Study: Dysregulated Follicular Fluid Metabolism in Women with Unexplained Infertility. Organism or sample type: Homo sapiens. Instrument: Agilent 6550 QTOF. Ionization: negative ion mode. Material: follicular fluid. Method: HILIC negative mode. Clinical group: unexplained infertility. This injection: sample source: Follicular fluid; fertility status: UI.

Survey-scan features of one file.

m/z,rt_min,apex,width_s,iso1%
584.2598,8.01,3.0e2,18,-
125.0214,8.03,4.9e2,20,-
286.9932,8.03,4.3e2,8,-
127.0024,8.04,6.8e2,51,-
153.8677,8.04,6.6e2,96,-
261.8129,8.04,5.6e2,17,-
261.0877,8.04,4.2e2,18,-
125.8730,8.04,2.8e2,9,-
583.2555,8.06,9.4e2,51,-
211.0961,8.06,4.9e2,12,-
370.9954,8.06,3.3e2,25,-
241.0102,8.06,3.0e2,11,-
173.0319,8.10,1.0e3,22,-
134.0179,8.10,8.2e2,57,-
220.8440,8.10,6.3e2,22,-
254.9885,8.10,4.8e2,45,-
256.8236,8.10,4.6e2,24,-
257.0702,8.10,4.2e2,11,-
175.8263,8.14,4.5e2,10,-
371.9065,8.14,4.0e2,29,-
244.9852,8.14,3.9e2,12,-
216.9893,8.18,5.9e2,73,-
146.9876,8.18,4.2e2,52,-
323.0118,8.18,4.0e2,11,-
172.5369,8.20,1.4e3,27,-
163.0015,8.20,7.8e2,57,-
208.9830,8.20,3.9e2,17,-
348.0767,8.22,8.0e2,27,-
373.9039,8.22,4.7e2,24,-
374.9860,8.22,3.0e2,12,-
180.9898,8.23,6.7e2,30,-
256.8212,8.23,4.7e2,20,-
257.8781,8.23,4.4e2,20,-
275.0217,8.23,3.8e2,17,-
171.0206,8.25,6.3e2,19,-
302.9879,8.25,3.5e2,14,-
161.0053,8.29,5.0e2,27,-
168.9937,8.29,4.4e2,12,-
230.9871,8.30,7.4e2,54,-
153.8655,8.30,7.3e2,13,-
268.9859,8.30,4.1e2,13,-
176.0432,8.30,4.0e2,11,-
296.9951,8.30,3.5e2,12,-
405.0023,8.30,3.4e2,12,-
138.8603,8.30,2.9e2,15,-
128.9968,8.38,4.2e2,21,-
196.9859,8.38,3.9e2,21,-
136.8928,8.38,3.2e2,14,-
236.9876,8.40,1.0e3,88,-
134.8933,8.40,7.2e2,67,-
220.9825,8.40,3.8e2,13,-
218.8083,8.40,3.4e2,33,-
116.9271,8.40,3.2e2,14,-
125.0241,8.40,3.0e2,9,-
161.8391,8.42,7.4e2,16,-
154.9926,8.42,5.9e2,18,-
291.0074,8.42,5.3e2,12,-
222.8391,8.42,4.3e2,15,-
308.9950,8.42,4.3e2,13,-
276.9907,8.43,5.7e2,22,-
111.0077,8.43,3.5e2,18,-
233.1546,8.43,3.1e2,13,-
335.9301,8.45,4.3e2,24,-
193.0533,8.49,3.8e2,13,-
220.9850,8.50,5.9e2,20,-
173.0332,8.50,5.2e2,9,-
175.8279,8.54,5.3e2,65,-
309.1695,8.54,3.2e2,13,-
264.9895,8.58,4.9e2,21,-
221.1536,8.58,4.8e2,37,-
266.9907,8.58,4.8e2,14,-
251.0927,8.58,3.4e2,15,-
228.9917,8.60,6.5e2,44,-
257.8807,8.60,4.2e2,18,-
127.0044,8.61,6.3e2,22,-
182.9877,8.61,5.4e2,15,-
130.9676,8.63,6.8e2,33,-
172.9905,8.63,6.3e2,17,-
291.0100,8.63,3.6e2,12,-
193.0865,8.65,5.5e2,23,-
123.0095,8.65,3.2e2,13,-
218.9906,8.68,5.6e2,23,-
220.8454,8.68,4.7e2,14,-
394.9899,8.68,4.4e2,18,-
217.8491,8.68,3.4e2,18,-
249.9624,8.72,7.1e2,14,-
262.9929,8.72,5.1e2,32,-
161.0066,8.76,3.7e2,11,-
101.0605,8.78,4.5e2,39,-
193.0509,8.78,3.2e2,16,-
365.1004,8.79,6.6e2,30,-
233.0828,8.79,4.5e2,14,-
230.9862,8.81,7.5e2,10,-
171.0436,8.81,5.4e2,13,-
146.0244,8.81,3.4e2,8,-
116.9287,8.81,3.2e2,4,-
286.1169,8.83,1.4e3,16,-
277.8213,8.83,1.1e3,89,-
304.9880,8.83,3.7e2,14,-
277.1805,8.85,1.1e3,75,-
181.8374,8.85,8.1e2,36,-
345.2265,8.85,4.9e2,19,-
196.9830,8.85,4.0e2,10,-
176.9979,8.88,3.8e2,29,-
103.9191,8.88,3.8e2,24,-
290.8734,8.96,8.8e2,20,-
207.0041,8.96,4.9e2,20,-
379.0083,8.96,4.1e2,11,-
237.0919,9.00,6.9e2,61,-
265.0301,9.00,6.4e2,66,-
130.0583,9.01,1.0e3,76,-
194.0832,9.01,6.5e2,21,-
288.8772,9.01,6.3e2,27,-
268.9884,9.01,4.3e2,18,-
308.9939,9.01,4.3e2,25,-
673.2288,9.01,3.4e2,17,-
219.0065,9.01,2.9e2,7,-
110.9833,9.03,7.1e2,38,-
164.9279,9.03,4.5e2,16,-
401.0086,9.03,3.6e2,23,-
178.9931,9.05,4.6e2,10,-
142.9927,9.05,3.7e2,22,-
220.8458,9.08,4.9e2,38,-
355.0206,9.08,4.6e2,23,-
644.2446,9.08,2.6e2,10,-
379.9214,9.13,5.6e2,52,-
280.9834,9.13,4.7e2,34,-
171.0426,9.13,4.4e2,12,-
293.1774,9.13,4.1e2,23,-
270.9805,9.13,3.6e2,14,-
230.9857,9.18,7.1e2,20,-
379.9247,9.18,6.0e2,25,-
220.9872,9.18,3.9e2,15,-
224.9966,9.21,8.2e2,34,-
172.9879,9.21,7.2e2,34,-
276.9926,9.21,4.8e2,10,-
515.8945,9.23,4.8e2,37,-
666.9378,9.23,4.3e2,43,-
178.8248,9.23,3.5e2,28,-
656.8846,9.25,7.1e2,41,-
194.9897,9.25,4.7e2,25,-
177.0206,9.29,5.2e2,17,-
186.9807,9.29,5.0e2,16,-
245.0038,9.29,4.7e2,12,-
284.9289,9.29,4.2e2,21,-
634.2815,9.29,4.1e2,16,-
442.8952,9.29,3.4e2,23,-
197.0432,9.29,3.3e2,23,-
113.9877,9.34,1.1e3,76,-
364.9380,9.34,6.0e2,58,-
300.9935,9.34,5.6e2,14,-
341.0028,9.34,5.5e2,47,-
101.0600,9.34,5.4e2,22,-
786.8433,9.34,4.6e2,45,-
355.0866,9.34,4.4e2,24,-
323.0056,9.34,3.9e2,7,-
247.0251,9.36,6.4e2,18,-
254.9830,9.36,5.6e2,15,-
394.9881,9.36,5.3e2,33,-
232.9859,9.39,5.7e2,49,-
110.9841,9.41,7.4e2,33,-
338.9941,9.41,5.2e2,16,-
244.9848,9.41,4.2e2,11,-
235.9919,9.41,3.6e2,17,-
360.9924,9.41,3.4e2,15,-
250.9645,9.43,6.2e2,37,-
223.8394,9.43,5.8e2,43,-
363.9441,9.43,4.9e2,30,-
111.0078,9.43,3.9e2,31,-
138.8603,9.43,3.6e2,22,-
632.2049,9.44,9.0e2,47,-
170.9445,9.44,7.9e2,88,-
158.9765,9.44,6.5e2,21,-
220.9846,9.44,6.4e2,25,-
153.8684,9.44,5.2e2,58,-
211.0007,9.44,3.8e2,20,-
323.0148,9.48,6.5e2,11,-
155.8655,9.48,5.3e2,23,-
319.0669,9.48,5.2e2,19,-
152.9764,9.48,4.3e2,11,-
169.0090,9.55,8.2e2,17,-
171.0208,9.55,5.1e2,12,-
182.9895,9.55,4.0e2,19,-
346.9972,9.55,3.3e2,15,-
401.0101,9.55,2.4e2,11,-
447.0570,9.59,6.7e2,60,-
262.9942,9.59,5.5e2,33,-
289.0089,9.59,3.9e2,21,-
193.0353,9.61,7.0e2,55,-
276.9929,9.61,6.5e2,22,-
358.9955,9.61,4.6e2,32,-
187.0010,9.61,4.5e2,16,-
159.1011,9.62,7.1e2,21,-
207.0067,9.62,3.7e2,31,-
147.0085,9.62,3.6e2,11,-
135.0196,9.62,2.8e2,17,-
203.7990,9.64,7.6e2,119,-
255.2325,9.64,7.0e2,78,-
244.9846,9.64,6.7e2,13,-
355.0182,9.64,5.6e2,15,-
283.2643,9.68,7.6e2,23,-
169.8342,9.68,6.2e2,57,-
317.0999,9.68,4.1e2,30,-
271.8320,9.68,3.2e2,20,-
291.0047,9.77,7.3e2,22,-
246.9993,9.77,6.3e2,14,-
193.0880,9.77,4.1e2,15,-
309.1725,9.77,3.5e2,7,-
258.8195,9.77,3.3e2,12,-
316.9987,9.77,3.1e2,16,-
335.0347,9.79,4.4e2,11,-
264.9908,9.81,7.4e2,62,-
636.2976,9.81,3.3e2,12,-
298.9883,9.84,4.5e2,24,-
182.9933,9.84,4.1e2,21,-
255.0797,9.90,1.0e3,27,-
198.9992,9.90,6.0e2,21,-
405.0180,9.90,4.0e2,32,-
346.8723,9.90,3.4e2,51,-
121.0287,9.94,9.2e2,44,-
223.8345,9.94,6.2e2,11,-
163.0221,9.94,4.6e2,25,-
405.0100,9.94,3.9e2,31,-
285.0382,9.94,3.0e2,20,-
265.0839,9.96,1.3e3,25,-
257.0737,9.96,4.6e2,43,-
566.9695,9.96,3.9e2,16,-
308.9971,9.99,1.1e3,23,-
161.8403,9.99,6.4e2,21,-
172.0396,9.99,4.8e2,29,-
540.1031,10.03,5.1e2,14,-
252.9887,10.03,4.9e2,18,-
288.9904,10.03,4.6e2,16,-
298.9928,10.03,4.1e2,13,-
193.0854,10.03,3.9e2,37,-
206.0277,10.10,1.3e3,35,-
373.0089,10.10,6.0e2,48,-
472.1160,10.10,5.6e2,29,-
208.9866,10.10,5.2e2,11,-
212.9947,10.10,4.7e2,24,-
339.0097,10.10,4.1e2,14,-
218.8088,10.10,4.1e2,43,-
223.0010,10.14,8.2e2,16,-
324.9941,10.14,6.2e2,40,-
618.2849,10.14,4.0e2,39,-
251.0103,10.14,2.8e2,16,-
315.0081,10.15,5.8e2,17,-
314.9811,10.15,3.7e2,22,-
176.9982,10.17,8.2e2,43,-
300.9956,10.17,7.6e2,15,-
355.0101,10.17,5.9e2,22,-
159.0103,10.17,4.8e2,22,-
137.0040,10.17,3.9e2,21,-
306.9984,10.19,7.5e2,35,-
305.0202,10.19,4.4e2,30,-
186.9974,10.20,8.9e2,38,-
170.9453,10.20,4.0e2,12,-
154.9901,10.27,1.0e3,24,-
247.0211,10.27,7.8e2,10,-
320.9980,10.27,4.3e2,12,-
217.8499,10.27,3.8e2,30,-
224.9951,10.30,1.2e3,79,-
190.9964,10.30,8.6e2,35,-
151.0068,10.30,6.9e2,23,-
171.0210,10.30,6.2e2,36,-
417.0741,10.30,5.0e2,34,-
330.9924,10.30,4.5e2,22,-
137.0241,10.30,4.2e2,29,-
387.0186,10.30,4.0e2,25,-
262.9960,10.34,1.0e3,39,-
373.0114,10.34,8.1e2,13,-
270.9825,10.34,6.6e2,49,-
128.0104,10.34,6.4e2,30,-
161.8432,10.34,5.5e2,43,-
245.0932,10.34,4.6e2,16,-
291.0081,10.37,1.1e3,33,-
300.9910,10.37,1.1e3,23,-
257.0034,10.37,7.4e2,21,-
182.9873,10.37,6.7e2,33,-
127.0517,10.37,5.0e2,19,-
218.9883,10.39,1.1e3,69,-
196.9880,10.39,9.0e2,23,-
158.9810,10.39,7.7e2,48,-
128.9978,10.39,7.7e2,24,-
198.9959,10.39,7.7e2,18,-
304.9981,10.39,7.0e2,15,-
147.0099,10.39,4.7e2,35,-
422.9998,10.39,3.2e2,18,-
258.9996,10.41,8.6e2,35,-
355.0192,10.41,8.2e2,14,-
266.1046,10.41,6.9e2,11,-
161.0067,10.41,6.8e2,65,-
186.9934,10.45,8.2e2,15,-
210.9977,10.45,7.6e2,51,-
391.0009,10.45,6.7e2,33,-
326.9859,10.45,5.8e2,14,-
274.9910,10.49,7.1e2,9,-
202.9931,10.49,5.7e2,29,-
273.0155,10.49,3.8e2,17,-
190.9978,10.51,8.7e2,7,-
358.9959,10.51,6.8e2,50,-
128.9953,10.51,6.0e2,11,-
356.9958,10.51,5.4e2,23,-
447.0527,10.52,1.3e3,15,-
176.0383,10.52,1.0e3,29,-
125.0237,10.52,8.9e2,76,-
284.9960,10.52,7.3e2,17,-
272.9940,10.52,5.7e2,27,-
221.1186,10.52,5.5e2,58,-
144.0454,10.52,3.5e2,12,-
226.9936,10.54,9.3e2,16,-
262.9909,10.54,7.6e2,5,-
282.9797,10.56,7.1e2,15,-
123.0084,10.56,5.2e2,43,-
317.0004,10.56,5.0e2,9,-
126.9037,10.56,4.9e2,47,-
261.0874,10.56,4.3e2,13,-
130.0653,10.56,3.5e2,9,-
222.9990,10.57,7.2e2,18,-
304.9884,10.57,4.4e2,8,-
115.9196,10.57,3.6e2,9,-
175.8275,10.59,4.6e2,94,-
176.9971,10.61,8.5e2,12,-
167.0211,10.61,7.1e2,19,-
220.8087,10.61,4.1e2,55,-
302.9888,10.66,7.2e2,15,-
305.0238,10.66,5.9e2,13,-
188.9943,10.66,4.5e2,10,-
365.0085,10.66,4.4e2,16,-
139.0029,10.66,3.6e2,19,-
137.0240,10.66,3.4e2,20,-
226.9897,10.69,1.0e3,8,-
252.9915,10.69,6.5e2,10,-
349.0004,10.69,4.5e2,12,-
300.9962,10.73,1.2e3,6,-
285.0000,10.73,8.9e2,12,-
237.0923,10.73,5.8e2,23,-
194.0828,10.73,5.1e2,50,-
295.0197,10.73,4.0e2,12,-
391.2855,10.74,9.5e2,15,-
323.0089,10.76,1.1e3,19,-
208.9847,10.76,6.1e2,29,-
176.0111,10.76,4.0e2,16,-
128.0071,10.76,3.9e2,5,-
247.0003,10.78,1.1e3,18,-
326.9874,10.78,9.7e2,21,-
223.8392,10.78,8.9e2,42,-
171.0196,10.78,8.8e2,36,-
621.3048,10.78,4.7e2,35,-
253.1047,10.78,4.6e2,7,-
214.9941,10.79,9.5e2,44,-
176.9974,10.79,8.5e2,55,-
247.0404,10.79,7.9e2,18,-
140.9950,10.79,7.3e2,55,-
249.0626,10.79,7.2e2,31,-
283.2647,10.79,7.0e2,34,-
356.9952,10.79,6.4e2,16,-
217.8496,10.79,5.4e2,23,-
256.8192,10.79,4.6e2,9,-
498.2922,10.79,3.7e2,15,-
218.8084,10.79,3.5e2,13,-
296.9965,10.84,7.1e2,37,-
336.9928,10.84,6.9e2,23,-
240.9921,10.84,6.5e2,8,-
335.0389,10.84,6.4e2,53,-
138.8598,10.84,5.3e2,14,-
334.9927,10.84,5.3e2,13,-
110.9760,10.84,4.8e2,29,-
190.0139,10.84,4.6e2,15,-
379.0101,10.84,3.9e2,18,-
127.0402,10.84,3.4e2,20,-
306.9969,10.88,9.2e2,29,-
355.0176,10.88,8.4e2,13,-
260.9952,10.88,8.1e2,16,-
437.2914,10.88,7.3e2,39,-
288.9990,10.88,7.0e2,12,-
284.9965,10.88,6.8e2,12,-
363.0078,10.88,6.1e2,13,-
243.9890,10.88,4.0e2,10,-
226.9908,10.89,1.4e3,14,-
262.9917,10.89,1.1e3,14,-
146.9881,10.89,8.5e2,54,-
374.9909,10.89,5.0e2,16,-
239.0122,10.91,7.0e2,23,-
253.1090,10.91,4.9e2,11,-
212.9997,10.93,7.2e2,20,-
302.9920,10.93,6.9e2,6,-
188.9982,10.93,5.1e2,15,-
330.9938,10.94,5.2e2,15,-
325.1785,10.94,5.2e2,10,-
255.1603,10.94,4.8e2,44,-
415.0198,10.94,3.5e2,4,-
223.8356,10.96,8.3e2,14,-
315.0094,10.96,7.8e2,32,-
318.9998,10.96,7.5e2,12,-
128.9969,10.98,1.1e3,40,-
111.0084,10.98,9.3e2,29,-
302.9872,10.98,6.8e2,12,-
145.0108,10.98,6.2e2,13,-
392.2893,10.98,5.6e2,34,-
